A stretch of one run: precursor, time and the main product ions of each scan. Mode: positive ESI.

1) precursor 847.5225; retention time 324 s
847.522 999
734.436 19
693.381 6
455.243 6
829.510 6
735.442 6

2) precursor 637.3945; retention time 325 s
637.394 999
524.305 207
525.311 66
453.265 46
526.314 17
407.259 14
340.172 14
228.959 12
478.300 11
454.270 11
337.094 10
619.392 7
523.327 6
398.156 6
322.157 5
408.261 5
511.252 5

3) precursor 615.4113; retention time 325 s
318.190 999
290.194 648
120.040 635
431.282 539
272.182 366
259.160 288
300.177 273
502.325 225
287.159 219
86.048 203
474.326 201
157.100 196
185.099 187
319.193 159
587.412 159
432.283 133
291.194 128
305.171 110

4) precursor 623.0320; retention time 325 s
623.033 999
540.004 773
558.014 285
477.984 266
393.960 170
455.981 159
475.988 148
415.962 113
413.966 106
541.004 90
331.940 67
351.946 64
514.287 48
457.975 47
329.943 40

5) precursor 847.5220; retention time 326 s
847.521 999
734.435 19
693.381 10
455.244 9
735.437 7
829.512 5
516.302 5

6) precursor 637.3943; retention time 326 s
637.394 999
524.305 186
525.311 76
453.268 34
478.300 22
526.316 16
228.960 13
621.152 12
454.275 10
398.162 9
338.193 8
407.259 8
337.097 7
322.169 7
506.287 6
338.093 6
340.172 6
120.038 6

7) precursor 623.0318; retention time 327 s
623.034 999
540.002 900
477.983 355
558.015 300
393.961 160
475.987 150
415.964 142
455.981 138
413.967 136
541.006 70
351.947 63
331.938 62
353.944 60
514.282 57
457.978 52
478.984 47

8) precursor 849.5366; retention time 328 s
849.537 999
847.521 301
736.454 19
734.435 8
693.377 8
737.456 8
831.526 7
455.243 6

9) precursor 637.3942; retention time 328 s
637.394 999
524.308 297
525.310 87
453.267 45
228.960 31
478.311 21
523.320 20
407.268 19
337.092 19
128.913 16
621.149 15
434.255 15
635.323 14
338.194 13
433.250 13
479.298 12
225.112 12
519.260 12

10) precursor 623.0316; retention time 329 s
623.032 999
540.002 906
558.014 349
477.983 335
475.989 187
455.981 168
393.961 167
415.962 130
413.966 119
514.286 75
331.935 65
541.007 65
351.947 56
457.978 55
289.926 46
353.946 41
395.955 40

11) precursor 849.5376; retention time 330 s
849.538 999
847.524 31
736.450 19
693.381 8
737.456 7
433.246 7
831.529 6

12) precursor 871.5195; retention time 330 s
797.482 999
798.486 467
827.495 334
828.493 202
641.326 141
799.491 96
642.330 55
829.496 48
795.463 47
388.146 34
590.388 31
671.341 29
869.587 25
553.298 25
796.470 21
871.521 20
809.470 19
753.451 17

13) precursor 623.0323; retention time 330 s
623.031 999
540.003 789
558.015 354
477.985 286
475.986 200
393.960 199
455.979 138
413.968 111
415.964 102
541.008 93
331.938 79
351.947 69
289.923 63
457.977 63
290.909 41
287.932 40
514.284 39

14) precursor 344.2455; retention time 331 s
136.038 999
119.009 146
137.041 107
91.008 105
104.949 39
135.078 34
121.060 22
118.026 22
120.015 18
93.026 17
230.115 16
344.244 16
164.059 16
242.165 16

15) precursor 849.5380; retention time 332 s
849.538 999
847.521 62
736.455 22
693.381 9
519.254 7
831.523 6
455.242 5

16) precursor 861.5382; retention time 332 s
861.537 999
748.448 14
519.259 10
843.530 8
749.457 7
455.240 6
520.259 5

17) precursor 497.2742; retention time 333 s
497.274 999
441.208 229
442.214 57
385.142 34
443.216 28
186.968 24
365.159 12
308.096 11
459.220 11
364.171 11
104.949 10
362.184 9
193.060 9
495.280 8
253.037 8

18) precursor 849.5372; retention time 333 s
849.538 999
847.520 33
519.259 22
736.447 22
737.448 9
520.262 8
693.379 8
831.524 7
455.240 5

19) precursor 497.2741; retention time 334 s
497.273 999
441.209 336
442.217 98
104.951 41
365.167 26
309.104 23
443.204 19
385.141 18
186.967 17
495.250 15
252.032 14
176.037 13
253.031 11
128.916 11

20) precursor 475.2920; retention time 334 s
307.093 999
251.025 966
363.160 859
308.096 190
364.165 148
419.227 108
252.031 82
473.340 73
420.231 29
269.036 28
365.165 21
147.081 21
128.911 20
253.030 19
309.095 16
228.965 15
174.998 15
176.035 14

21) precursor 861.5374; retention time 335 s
861.535 999
519.259 37
748.459 21
455.240 16
520.274 11
123.005 9
497.276 9
750.464 9
444.066 9

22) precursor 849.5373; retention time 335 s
849.537 999
847.521 28
736.451 24
519.256 16
498.285 11
737.454 10
831.519 8
693.367 8
516.303 7
480.274 7
421.297 6
520.258 6
86.048 5

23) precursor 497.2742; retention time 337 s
497.274 999
441.210 275
104.947 82
385.147 59
181.054 43
186.968 43
442.201 40
128.919 39
123.001 36
365.172 33
495.318 32
268.975 32

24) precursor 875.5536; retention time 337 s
875.554 999
762.463 13
763.472 6
455.240 6
693.382 5

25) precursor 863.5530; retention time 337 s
863.555 999
861.537 106
750.475 7

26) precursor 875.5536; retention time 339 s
875.554 999
762.468 13
693.386 7
763.471 7
455.242 6

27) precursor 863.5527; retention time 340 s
863.554 999
861.537 55
751.473 9
750.462 9
455.239 5
693.376 5

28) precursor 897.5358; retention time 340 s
823.499 999
853.508 399
824.502 395
854.512 212
825.501 100
641.331 100
642.330 64
855.514 49
388.148 44
671.329 28
835.500 25
826.495 20
570.323 19
856.514 18
875.557 18
571.263 17
499.275 15
244.928 15

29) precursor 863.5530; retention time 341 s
863.552 999
861.541 30
750.471 17
455.236 8
823.487 5

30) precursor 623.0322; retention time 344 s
623.032 999
540.002 946
558.013 320
477.984 301
475.988 176
455.980 167
415.964 150
393.958 140
413.967 128
541.006 104
331.938 77
559.018 60
514.288 51
353.939 48
287.929 48
373.953 47
289.921 47
457.977 45

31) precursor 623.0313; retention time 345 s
623.033 999
540.003 774
558.013 308
477.983 297
393.960 153
475.986 153
413.967 122
455.980 110
415.963 99
541.006 75
331.939 73
289.926 61
351.946 55
559.014 50
457.976 43
514.279 40

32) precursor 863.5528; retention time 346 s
863.553 999
861.529 28
750.458 26
476.288 18
519.256 17
845.530 14
751.458 14
535.311 12
457.280 10
672.525 10

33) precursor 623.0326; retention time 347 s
623.033 999
540.003 836
477.983 301
558.015 284
475.985 162
413.969 141
393.961 126
415.963 112
541.009 97
455.979 93
331.940 83
457.974 64
289.925 49
228.961 47
351.953 43
514.282 42

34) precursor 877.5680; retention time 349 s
877.569 999
875.553 75
764.482 13

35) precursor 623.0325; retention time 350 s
623.032 999
540.003 812
477.982 334
558.014 258
475.986 160
393.963 147
455.978 110
415.965 101
413.967 99
541.003 87
331.938 54
290.909 51
351.947 47
478.990 44
289.923 40

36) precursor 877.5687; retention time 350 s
877.569 999
875.553 22
764.484 13
693.384 5
765.487 5

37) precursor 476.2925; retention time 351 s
476.293 999
474.277 705
307.094 140
363.159 112
251.024 94
419.216 48
418.210 43
420.228 39
261.125 32
305.157 25
364.161 24
412.273 23
223.037 22
308.097 21
421.230 19
104.947 17
252.031 15
374.217 15

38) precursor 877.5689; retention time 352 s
877.569 999
875.556 21
764.478 19
859.557 10
561.348 8
455.241 8
693.384 5

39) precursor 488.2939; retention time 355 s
488.294 999
432.230 97
407.231 42
433.230 35
264.104 14
434.241 10
358.156 7
408.232 5

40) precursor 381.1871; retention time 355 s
299.180 999
300.183 225
104.949 105
320.240 41
91.006 37
207.080 35
137.050 29
109.022 28
128.915 27
170.021 27
124.983 27
123.000 26
379.143 25
231.076 25
299.123 25

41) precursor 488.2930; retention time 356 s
488.293 999
432.229 120
407.229 42
434.239 37
433.231 32
264.103 26
408.235 12
184.859 11
168.071 11
376.161 9
236.105 8
135.080 7
163.084 7
143.010 6
281.081 6
175.002 5
179.072 5
192.107 5

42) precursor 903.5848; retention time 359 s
903.585 999
519.262 11
790.506 11
693.371 9
299.181 7
517.321 6
856.516 6
826.518 6
104.946 5
520.280 5

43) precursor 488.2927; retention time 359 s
488.294 999
432.230 124
407.232 96
233.089 90
104.948 62
275.142 46
363.158 24
175.005 23
184.856 23
325.200 23
408.235 23
186.966 21
247.107 20
323.144 18
264.103 17
434.242 17
234.093 16
433.228 14

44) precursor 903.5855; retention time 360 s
903.585 999
790.484 9
651.375 7
137.020 7
463.192 7
790.535 5

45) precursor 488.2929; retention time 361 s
488.294 999
432.226 117
104.948 61
184.858 61
233.090 48
264.104 39
186.966 31
261.124 31
275.139 30
363.162 30
307.095 29
176.034 26
433.237 23
128.914 21
162.966 20
407.224 20
192.110 19
435.247 19

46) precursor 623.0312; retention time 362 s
623.033 999
540.003 743
477.983 294
558.015 242
393.959 152
475.987 136
455.979 123
413.969 119
415.962 104
541.008 87
331.940 68
514.283 59
351.943 56
373.952 42
291.918 42
269.916 41
289.923 38
228.961 37

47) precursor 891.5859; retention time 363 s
891.583 999
277.123 28

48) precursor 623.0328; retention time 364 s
623.034 999
540.003 804
477.981 360
558.016 303
475.990 156
393.957 156
455.980 136
415.964 104
331.940 95
541.007 80
457.974 78
413.965 69
289.924 53
351.945 52
514.281 49
288.917 38
291.919 38
559.026 37

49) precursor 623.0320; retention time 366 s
623.033 999
540.002 820
558.012 290
477.984 249
475.987 159
393.959 123
415.966 106
541.008 102
413.964 100
455.977 93
331.938 80
353.941 53
351.943 50
457.973 45
311.928 42

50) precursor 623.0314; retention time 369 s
623.033 999
540.003 829
558.016 246
477.986 195
393.960 159
475.986 129
621.364 126
541.004 113
415.964 92
351.949 88
455.981 84
331.937 65
395.959 54
289.924 51
514.284 43
413.974 41
353.938 39
349.956 37

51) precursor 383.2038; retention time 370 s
301.196 999
302.198 189
184.860 177
104.951 79
255.104 68
381.311 54
381.180 39
182.865 38
105.026 37
118.930 37
217.058 36

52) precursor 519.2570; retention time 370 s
519.258 999
517.379 79
301.194 36
184.860 35
104.948 26
179.039 22
149.021 21
177.027 20
255.096 20
517.310 20
181.053 19
176.037 19
253.121 18
223.071 18
517.461 18
344.970 17
465.243 17
128.909 16

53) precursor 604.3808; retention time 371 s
604.381 999
602.367 133
548.316 62
519.259 29
520.257 20
549.320 15
546.294 12
521.302 11
290.158 11
279.139 8
262.156 8
120.041 8
474.239 8
523.317 8
492.248 6
547.303 5
263.161 5

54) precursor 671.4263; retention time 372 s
671.426 999
360.203 490
407.231 481
408.235 134
361.204 108
615.364 40
604.377 34
151.039 30
279.140 27
409.237 26
669.416 22
616.364 16
362.204 15
535.319 14
605.389 12
298.123 10
304.135 8
613.362 7

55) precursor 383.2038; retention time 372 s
301.193 999
184.860 202
302.195 100
381.177 61
104.946 59
303.209 59
181.052 52
123.002 50
209.056 48
183.034 46

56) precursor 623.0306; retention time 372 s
623.032 999
540.003 850
621.361 819
558.013 313
477.981 291
475.988 204
393.958 145
541.007 128
413.968 124
455.980 113
415.962 109
331.937 82
289.928 59
351.947 49
514.281 44
559.019 41
521.305 40

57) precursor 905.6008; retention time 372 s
905.601 999
792.516 13
604.382 13
605.387 12
602.359 10
903.584 10
694.380 6
825.502 5
590.358 5

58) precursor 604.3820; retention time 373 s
604.381 999
602.366 170
548.317 73
549.321 21
327.213 19
546.300 16
519.257 14
301.197 12
521.307 8
474.241 8
290.158 7
492.249 6

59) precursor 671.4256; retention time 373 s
671.426 999
360.202 617
407.232 544
408.236 147
361.206 128
604.380 98
605.384 39
151.038 34
669.411 33
279.141 28
219.097 25
615.363 20
450.260 18
519.257 17
362.204 17
298.124 15
590.363 15
449.259 14

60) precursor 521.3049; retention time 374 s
521.306 999
519.257 863
465.242 131
467.254 70
440.308 55
184.858 53
466.241 21
519.362 19
241.045 19
186.966 18
169.017 18
195.040 16
519.489 14
198.057 14
380.276 14
223.037 13
169.051 12
165.050 12

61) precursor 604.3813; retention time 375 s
604.382 999
602.366 246
548.316 72
546.299 26
549.320 23
327.212 9
547.309 9
474.245 7
492.251 6
519.260 5

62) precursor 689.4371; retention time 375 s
689.437 999
604.382 144
605.383 68
686.442 51
633.372 41
687.444 27
517.319 27
634.375 19
606.385 17
327.211 14
518.326 8
546.303 7
549.500 7
548.313 7
279.138 7
602.370 6
662.422 5
523.322 5

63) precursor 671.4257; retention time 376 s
671.427 999
407.231 546
360.203 515
408.234 125
361.206 114
604.380 53
602.369 45
605.387 40
615.355 25
362.206 23
409.234 21
450.258 17
151.039 16
183.031 15
669.408 15
181.054 13
451.260 13
311.135 12

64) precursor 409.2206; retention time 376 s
327.212 999
328.214 225
104.950 106
184.859 77
407.229 44
407.194 32
123.002 31
175.006 30
329.220 26
279.139 25
244.933 24

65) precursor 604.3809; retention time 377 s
604.381 999
602.366 618
548.315 77
546.299 67
327.212 31
549.319 22
519.254 22
547.306 19
301.192 14
520.257 12
492.251 11
535.322 10
472.225 9
474.246 8
328.217 8
120.041 7
490.239 7
290.158 7

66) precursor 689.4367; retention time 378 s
689.436 999
604.380 113
686.440 100
633.369 61
605.390 43
687.445 27
261.126 27
517.326 25
327.212 22
634.375 17
236.105 16
606.386 16
621.360 13
535.320 12
546.309 9
685.436 9
687.505 8
662.433 8

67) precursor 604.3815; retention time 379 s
604.381 999
602.366 328
548.316 67
535.318 42
546.301 35
519.258 30
261.123 28
549.319 22
327.211 17
262.161 12
474.239 12
520.258 11
547.307 8
492.250 7
262.123 7
601.438 7
493.252 6
290.159 6

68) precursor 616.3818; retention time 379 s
616.383 999
535.321 117
560.317 74
536.325 33
561.322 22
562.331 11
437.318 10
486.241 9
504.253 7
537.327 7
540.003 5

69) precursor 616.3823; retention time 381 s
616.382 999
535.321 125
560.318 78
536.326 33
561.320 23
562.330 22
486.241 10
437.318 8
537.328 7
504.255 6
563.336 6
246.125 6
540.002 5

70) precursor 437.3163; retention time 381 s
437.316 999
239.140 230
184.860 136
128.915 121
186.966 66
132.951 60
435.298 59
104.949 56
375.167 56
172.948 50
105.022 49
161.025 47
180.071 45
207.037 44
181.019 44
209.053 44
435.259 43
435.204 42

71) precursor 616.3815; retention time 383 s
616.382 999
535.322 172
560.317 86
536.324 34
562.335 32
561.321 28
537.329 18
540.000 12
184.860 10
563.340 10
437.316 10
315.210 8
279.137 7
479.254 7
558.023 7
244.112 6
480.258 6
613.361 6

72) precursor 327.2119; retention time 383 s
184.859 999
104.948 149
185.860 139
327.214 130
268.100 87
182.864 69
163.000 58
175.002 58
202.876 55
267.102 54
180.049 53
244.930 53
186.192 52
221.092 51

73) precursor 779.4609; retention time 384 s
779.461 999
616.385 39
261.126 39
535.326 35
723.398 34
536.315 20
724.393 16
618.394 14
104.950 13
184.860 13
346.775 11
617.389 11
407.232 9
735.435 9
298.119 9
519.254 8
537.328 8

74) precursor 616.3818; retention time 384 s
616.382 999
535.321 220
560.319 84
536.324 45
561.324 24
562.329 24
437.317 19
537.326 16
261.124 12
539.997 10
246.127 10
337.090 10
184.861 10
327.209 10
486.242 8
504.253 8
558.007 8
563.338 7

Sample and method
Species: Photobacterium galatheae
Instrument: impact HD
Study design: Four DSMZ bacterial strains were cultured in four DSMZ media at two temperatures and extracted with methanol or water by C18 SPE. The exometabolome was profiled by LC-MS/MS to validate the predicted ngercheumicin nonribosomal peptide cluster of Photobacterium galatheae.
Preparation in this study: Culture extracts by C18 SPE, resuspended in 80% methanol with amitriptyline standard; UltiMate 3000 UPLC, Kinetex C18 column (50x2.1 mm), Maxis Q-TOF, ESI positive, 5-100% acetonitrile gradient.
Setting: growth temperature 30 C
Strain: DSM 100496
Medium: DSMZ medium 535
Extract: methanol
Data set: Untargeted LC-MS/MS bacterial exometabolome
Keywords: Natural products
